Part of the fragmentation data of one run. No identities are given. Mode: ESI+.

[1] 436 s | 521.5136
peak 95.0073 / 21
peak 136.9737 / 19
peak 162.9986 / 18
peak 442.4923 / 33
peak 451.4826 / 28
peak 451.9826 / 19
peak 480.4797 / 20
peak 498.4947 / 100
peak 500.4878 / 20
peak 507.5020 / 88

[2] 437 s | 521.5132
peak 95.0144 / 36
peak 386.4780 / 26
peak 424.4691 / 47
peak 442.4900 / 38
peak 442.4970 / 30
peak 480.4821 / 100
peak 489.4965 / 31
peak 498.4879 / 44
peak 498.9966 / 36
peak 507.4974 / 55

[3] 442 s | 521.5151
peak 150.9667 / 23
peak 331.1698 / 19
peak 395.4791 / 66
peak 424.4866 / 42
peak 429.2910 / 22
peak 442.4849 / 55
peak 442.9861 / 36
peak 451.4877 / 38
peak 498.4873 / 100
peak 507.4930 / 60

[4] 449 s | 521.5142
peak 186.9883 / 35
peak 239.0906 / 25
peak 424.4727 / 59
peak 433.4786 / 26
peak 443.1437 / 26
peak 451.4899 / 78
peak 480.4820 / 60
peak 498.4946 / 100
peak 498.9883 / 33
peak 507.4908 / 25

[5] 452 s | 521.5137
peak 80.9518 / 29
peak 95.0109 / 28
peak 299.0881 / 25
peak 395.9919 / 22
peak 424.4774 / 62
peak 442.4850 / 30
peak 451.4931 / 34
peak 480.4867 / 29
peak 498.4906 / 100
peak 498.9846 / 35

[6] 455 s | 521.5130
peak 147.0014 / 18
peak 201.0487 / 17
peak 239.0198 / 16
peak 424.4879 / 16
peak 442.4890 / 26
peak 463.0137 / 16
peak 480.4764 / 48
peak 489.4796 / 16
peak 498.4898 / 100
peak 507.4933 / 39

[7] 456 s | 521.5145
peak 95.0092 / 38
peak 136.9753 / 21
peak 332.9374 / 19
peak 424.4653 / 22
peak 442.5009 / 22
peak 451.4866 / 25
peak 480.4712 / 45
peak 498.4965 / 100
peak 498.9933 / 21
peak 507.4937 / 60

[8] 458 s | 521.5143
peak 95.0106 / 33
peak 100.9994 / 27
peak 395.4872 / 28
peak 404.4895 / 31
peak 442.4963 / 34
peak 451.4886 / 43
peak 480.4930 / 52
peak 498.4922 / 100
peak 499.0015 / 34
peak 507.4904 / 42

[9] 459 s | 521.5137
peak 95.0125 / 43
peak 142.9906 / 18
peak 179.1089 / 19
peak 337.1006 / 18
peak 395.4806 / 18
peak 401.1033 / 23
peak 442.4841 / 30
peak 451.4944 / 90
peak 498.4925 / 100
peak 507.5013 / 35

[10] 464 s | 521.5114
peak 95.0103 / 49
peak 150.9676 / 30
peak 295.1445 / 25
peak 339.9848 / 23
peak 424.4699 / 43
peak 442.4953 / 30
peak 451.4924 / 72
peak 480.4788 / 45
peak 498.4987 / 100
peak 507.4937 / 65

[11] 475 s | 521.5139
peak 95.0117 / 42
peak 163.0324 / 25
peak 164.9330 / 20
peak 395.4839 / 49
peak 424.4785 / 93
peak 451.4864 / 31
peak 452.0023 / 30
peak 480.4741 / 45
peak 498.4882 / 100
peak 507.4901 / 42

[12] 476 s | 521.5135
peak 95.0104 / 26
peak 171.0704 / 20
peak 257.0415 / 23
peak 395.4843 / 33
peak 424.4745 / 53
peak 442.4886 / 24
peak 451.4896 / 100
peak 480.4774 / 91
peak 498.4972 / 83
peak 507.4852 / 33

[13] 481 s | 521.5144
peak 95.0063 / 20
peak 133.0885 / 21
peak 400.9734 / 26
peak 424.4660 / 35
peak 442.4838 / 44
peak 451.4903 / 48
peak 480.4826 / 83
peak 498.4941 / 100
peak 498.9908 / 20
peak 507.4852 / 31

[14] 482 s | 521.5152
peak 58.9649 / 15
peak 97.0673 / 20
peak 193.0833 / 16
peak 206.9937 / 20
peak 369.9804 / 18
peak 424.4913 / 17
peak 442.4839 / 48
peak 498.4901 / 100
peak 498.9995 / 23
peak 507.4980 / 29

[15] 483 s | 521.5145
peak 95.0111 / 43
peak 395.4816 / 37
peak 442.4820 / 19
peak 451.4806 / 28
peak 480.4755 / 35
peak 489.4899 / 22
peak 498.4882 / 53
peak 498.9952 / 19
peak 507.5001 / 100
peak 510.0008 / 27

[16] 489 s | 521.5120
peak 168.9897 / 16
peak 179.0699 / 13
peak 349.1606 / 19
peak 350.9812 / 21
peak 424.4734 / 25
peak 442.4772 / 29
peak 451.4897 / 18
peak 480.4756 / 27
peak 498.4949 / 100
peak 507.5017 / 40

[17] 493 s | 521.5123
peak 395.4759 / 35
peak 419.3677 / 13
peak 425.2054 / 13
peak 442.4812 / 49
peak 446.9897 / 25
peak 480.9860 / 13
peak 494.8487 / 13
peak 498.4891 / 100
peak 507.4997 / 66
peak 517.3095 / 14

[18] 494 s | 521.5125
peak 89.0588 / 31
peak 150.9651 / 45
peak 379.9011 / 21
peak 395.4816 / 50
peak 425.2012 / 21
peak 480.4799 / 72
peak 498.4923 / 100
peak 499.0016 / 51
peak 507.4895 / 27
peak 507.5018 / 39

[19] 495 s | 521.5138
peak 58.9589 / 19
peak 95.0176 / 24
peak 395.4788 / 20
peak 424.4709 / 28
peak 442.5060 / 24
peak 451.4877 / 33
peak 480.4807 / 22
peak 498.4908 / 100
peak 507.4964 / 47
peak 508.0036 / 28

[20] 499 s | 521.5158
peak 95.0094 / 24
peak 168.9766 / 27
peak 337.0233 / 19
peak 395.4860 / 25
peak 395.9910 / 27
peak 442.4881 / 65
peak 451.4905 / 51
peak 480.4846 / 29
peak 498.4868 / 79
peak 507.4986 / 100

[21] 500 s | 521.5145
peak 175.9929 / 19
peak 266.9456 / 22
peak 389.0276 / 23
peak 442.4891 / 25
peak 451.5058 / 27
peak 453.9565 / 22
peak 480.4813 / 29
peak 498.4960 / 100
peak 501.0884 / 23
peak 507.4941 / 46

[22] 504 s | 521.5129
peak 79.0268 / 20
peak 97.0165 / 24
peak 395.4779 / 28
peak 424.4772 / 75
peak 442.4906 / 32
peak 480.4864 / 47
peak 498.4904 / 100
peak 498.9895 / 42
peak 507.4979 / 48
peak 508.0010 / 24

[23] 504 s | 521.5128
peak 131.0014 / 25
peak 214.9462 / 19
peak 424.4777 / 43
peak 435.2349 / 19
peak 451.4896 / 43
peak 480.4787 / 46
peak 480.9961 / 26
peak 498.4914 / 100
peak 498.9955 / 26
peak 507.5004 / 31

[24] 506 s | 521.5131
peak 95.0089 / 18
peak 150.9714 / 18
peak 386.4741 / 42
peak 395.4873 / 24
peak 442.4927 / 68
peak 451.4908 / 21
peak 472.5180 / 18
peak 480.4861 / 79
peak 498.4967 / 100
peak 507.4961 / 65

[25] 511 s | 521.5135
peak 95.0111 / 46
peak 150.9723 / 24
peak 371.2071 / 18
peak 424.4852 / 25
peak 442.4923 / 50
peak 442.9846 / 23
peak 451.4862 / 25
peak 480.4849 / 100
peak 498.4945 / 70
peak 498.9972 / 31

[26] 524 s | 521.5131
peak 58.9628 / 20
peak 95.0151 / 18
peak 395.4821 / 40
peak 424.4776 / 41
peak 442.4860 / 24
peak 451.4983 / 63
peak 480.4801 / 100
peak 498.4906 / 35
peak 498.9911 / 18
peak 507.5023 / 47

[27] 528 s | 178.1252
peak 84.9645 / 5
peak 90.9044 / 5
peak 97.9701 / 7
peak 101.0030 / 18
peak 119.0492 / 14
peak 131.9313 / 10
peak 141.9578 / 29
peak 159.9692 / 18
peak 173.0818 / 7
peak 178.1234 / 100

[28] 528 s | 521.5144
peak 95.0147 / 57
peak 120.0843 / 19
peak 177.1090 / 20
peak 330.9759 / 21
peak 350.9209 / 21
peak 451.4932 / 24
peak 498.4942 / 100
peak 498.9911 / 36
peak 507.4962 / 72
peak 507.9989 / 40

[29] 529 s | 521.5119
peak 140.0671 / 24
peak 233.0657 / 24
peak 247.0381 / 30
peak 395.4858 / 53
peak 442.4765 / 59
peak 451.4839 / 32
peak 480.4783 / 61
peak 498.4977 / 100
peak 507.5081 / 46
peak 507.9936 / 38

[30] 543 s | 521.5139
peak 150.9722 / 40
peak 269.1228 / 25
peak 395.4883 / 61
peak 442.4846 / 34
peak 451.4954 / 68
peak 480.4950 / 49
peak 480.5123 / 48
peak 498.4912 / 100
peak 498.9849 / 31
peak 507.4938 / 35

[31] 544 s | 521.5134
peak 58.9603 / 30
peak 95.0102 / 20
peak 150.9663 / 45
peak 230.9062 / 18
peak 442.4872 / 31
peak 451.4885 / 25
peak 480.4859 / 35
peak 498.5035 / 100
peak 507.5124 / 34
peak 519.9935 / 20

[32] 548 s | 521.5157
peak 124.0855 / 26
peak 150.9732 / 25
peak 366.9560 / 25
peak 385.0033 / 28
peak 442.4743 / 25
peak 451.4923 / 85
peak 480.4760 / 39
peak 480.9798 / 35
peak 498.4997 / 100
peak 507.4908 / 43

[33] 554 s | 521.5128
peak 58.9607 / 25
peak 80.9493 / 40
peak 395.4820 / 60
peak 424.4767 / 40
peak 442.4826 / 56
peak 451.4915 / 52
peak 467.1443 / 29
peak 480.4775 / 69
peak 498.4885 / 100
peak 498.9947 / 58

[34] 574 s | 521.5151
peak 151.0042 / 15
peak 185.0133 / 16
peak 228.0085 / 24
peak 424.4719 / 36
peak 431.2111 / 19
peak 451.5000 / 39
peak 460.4833 / 16
peak 480.4873 / 34
peak 498.4976 / 100
peak 507.5038 / 35

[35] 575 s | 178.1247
peak 91.0538 / 7
peak 101.0044 / 10
peak 119.0485 / 17
peak 131.9299 / 12
peak 133.9267 / 9
peak 141.9594 / 21
peak 149.9404 / 6
peak 159.9684 / 13
peak 173.0782 / 9
peak 178.1226 / 100

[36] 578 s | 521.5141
peak 95.0087 / 21
peak 153.0206 / 18
peak 395.4835 / 40
peak 442.4956 / 42
peak 451.4764 / 19
peak 480.4761 / 43
peak 498.4928 / 100
peak 499.0075 / 27
peak 507.4974 / 32
peak 507.9937 / 19

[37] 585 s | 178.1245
peak 97.9688 / 6
peak 101.0022 / 9
peak 113.9631 / 5
peak 119.0491 / 13
peak 131.9295 / 7
peak 141.9586 / 30
peak 151.9373 / 4
peak 159.9692 / 12
peak 173.0793 / 7
peak 178.1223 / 100

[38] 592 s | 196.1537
peak 91.0571 / 20
peak 135.0448 / 28
peak 154.9697 / 21
peak 155.1246 / 73
peak 158.9638 / 25
peak 167.0686 / 31
peak 173.1378 / 100
peak 174.1368 / 20
peak 194.1179 / 98
peak 196.1523 / 87

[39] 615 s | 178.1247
peak 97.9676 / 5
peak 101.0029 / 10
peak 119.0486 / 15
peak 131.9294 / 14
peak 133.9277 / 5
peak 141.9585 / 26
peak 149.9388 / 4
peak 159.9688 / 7
peak 173.0808 / 9
peak 178.1229 / 100

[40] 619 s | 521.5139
peak 58.9584 / 16
peak 104.9879 / 18
peak 381.2583 / 17
peak 424.9741 / 15
peak 451.4976 / 25
peak 480.4750 / 16
peak 498.4869 / 100
peak 498.9996 / 23
peak 507.5040 / 27
peak 510.1314 / 28

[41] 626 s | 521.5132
peak 95.0094 / 23
peak 136.9772 / 32
peak 250.7512 / 17
peak 332.8898 / 19
peak 386.4738 / 24
peak 451.4865 / 45
peak 477.0572 / 24
peak 498.4971 / 100
peak 507.5080 / 37
peak 510.5090 / 26

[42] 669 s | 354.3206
peak 77.0065 / 29
peak 99.0619 / 22
peak 113.0772 / 25
peak 117.0742 / 30
peak 295.2815 / 22
peak 313.2907 / 57
peak 314.2964 / 23
peak 331.3036 / 100
peak 332.3068 / 29
peak 354.3167 / 28

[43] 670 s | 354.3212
peak 77.0068 / 13
peak 99.0620 / 15
peak 131.0880 / 16
peak 295.2771 / 25
peak 313.2899 / 58
peak 314.2952 / 26
peak 331.3026 / 100
peak 332.3052 / 30
peak 349.3089 / 11
peak 354.3169 / 37

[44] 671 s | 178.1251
peak 97.9687 / 5
peak 101.0028 / 5
peak 119.0472 / 12
peak 131.9292 / 14
peak 133.9277 / 11
peak 141.9583 / 20
peak 149.9407 / 7
peak 159.9704 / 15
peak 173.0795 / 6
peak 178.1235 / 100

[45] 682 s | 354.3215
peak 77.0054 / 23
peak 99.0617 / 32
peak 113.0764 / 24
peak 117.0727 / 35
peak 131.0880 / 28
peak 295.2828 / 33
peak 313.2912 / 79
peak 331.3025 / 100
peak 332.3061 / 33
peak 354.3173 / 32

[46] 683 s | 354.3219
peak 99.0625 / 23
peak 113.0780 / 22
peak 117.0734 / 25
peak 131.0891 / 30
peak 295.2821 / 23
peak 313.2917 / 61
peak 314.2962 / 20
peak 331.3030 / 100
peak 332.3037 / 24
peak 354.3177 / 28

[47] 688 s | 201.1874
peak 103.0746 / 21
peak 153.9600 / 9
peak 155.9738 / 14
peak 159.9476 / 11
peak 162.9745 / 18
peak 174.9733 / 12
peak 177.9565 / 10
peak 199.0875 / 10
peak 199.1289 / 9
peak 201.1857 / 100

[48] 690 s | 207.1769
peak 84.9597 / 27
peak 143.9975 / 25
peak 151.1119 / 100
peak 152.1157 / 20
peak 162.9743 / 32
peak 168.9161 / 51
peak 170.9195 / 39
peak 179.0753 / 17
peak 186.9273 / 38
peak 207.1731 / 25

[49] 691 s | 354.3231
peak 77.0053 / 17
peak 99.0613 / 22
peak 113.0783 / 33
peak 117.0726 / 25
peak 131.0890 / 35
peak 147.0837 / 18
peak 295.2834 / 18
peak 313.2935 / 72
peak 331.3034 / 100
peak 354.3178 / 36

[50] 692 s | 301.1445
peak 82.9460 / 3
peak 84.9595 / 3
peak 121.1010 / 3
peak 255.1034 / 3
peak 257.2457 / 9
peak 258.2486 / 3
peak 282.0492 / 3
peak 297.1131 / 6
peak 297.1475 / 9
peak 301.1402 / 100

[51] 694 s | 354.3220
peak 99.0620 / 27
peak 113.0783 / 22
peak 117.0741 / 26
peak 131.0873 / 31
peak 295.2805 / 23
peak 313.2928 / 70
peak 314.2951 / 18
peak 331.3028 / 100
peak 332.3103 / 25
peak 354.3184 / 31

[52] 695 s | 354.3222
peak 99.0622 / 34
peak 113.0776 / 30
peak 117.0742 / 17
peak 131.0888 / 24
peak 295.2828 / 29
peak 313.2917 / 63
peak 331.3024 / 100
peak 332.3081 / 34
peak 333.3018 / 18
peak 354.3195 / 35

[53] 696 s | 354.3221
peak 77.0052 / 13
peak 99.0622 / 16
peak 113.0779 / 21
peak 117.0735 / 20
peak 131.0878 / 27
peak 295.2811 / 16
peak 313.2925 / 62
peak 331.3020 / 100
peak 332.3041 / 15
peak 354.3173 / 20

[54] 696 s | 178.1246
peak 101.0055 / 6
peak 113.9673 / 6
peak 119.0496 / 16
peak 131.9312 / 10
peak 133.9257 / 7
peak 141.9594 / 13
peak 149.9398 / 9
peak 159.9704 / 18
peak 163.0367 / 5
peak 178.1230 / 100

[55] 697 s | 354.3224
peak 77.0048 / 20
peak 99.0627 / 22
peak 101.0422 / 19
peak 113.0777 / 22
peak 117.0717 / 24
peak 131.0880 / 20
peak 295.2847 / 24
peak 313.2906 / 83
peak 314.2947 / 25
peak 331.3010 / 100

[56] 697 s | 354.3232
peak 99.0629 / 28
peak 101.0419 / 12
peak 113.0780 / 33
peak 117.0731 / 30
peak 131.0890 / 26
peak 295.2838 / 16
peak 313.2909 / 81
peak 314.2933 / 17
peak 331.3020 / 100
peak 332.3044 / 42

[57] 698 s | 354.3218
peak 77.0066 / 23
peak 99.0631 / 18
peak 113.0780 / 28
peak 117.0738 / 19
peak 131.0888 / 23
peak 295.2802 / 17
peak 313.2924 / 62
peak 331.3023 / 100
peak 332.3048 / 20
peak 354.3189 / 26

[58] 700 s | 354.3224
peak 77.0055 / 11
peak 99.0620 / 11
peak 113.0781 / 26
peak 117.0737 / 24
peak 129.0731 / 16
peak 131.0878 / 23
peak 295.2819 / 19
peak 313.2905 / 59
peak 331.3022 / 100
peak 332.3051 / 29

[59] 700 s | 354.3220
peak 99.0633 / 23
peak 101.0401 / 19
peak 113.0781 / 21
peak 117.0737 / 23
peak 131.0889 / 21
peak 295.2818 / 30
peak 313.2943 / 71
peak 331.3024 / 100
peak 332.3064 / 33
peak 354.3174 / 30

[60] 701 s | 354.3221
peak 77.0064 / 20
peak 99.0614 / 28
peak 113.0783 / 21
peak 117.0741 / 22
peak 131.0881 / 19
peak 295.2797 / 27
peak 313.2913 / 71
peak 314.2936 / 20
peak 331.3009 / 100
peak 354.3185 / 34

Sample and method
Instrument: Maxis II HD Bruker q-TOF
This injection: method: filtering window 10 Da; run type: blank
Dataset: Filtering window from 0.5 to 10 Da - NIH natural products plate 15
Accession: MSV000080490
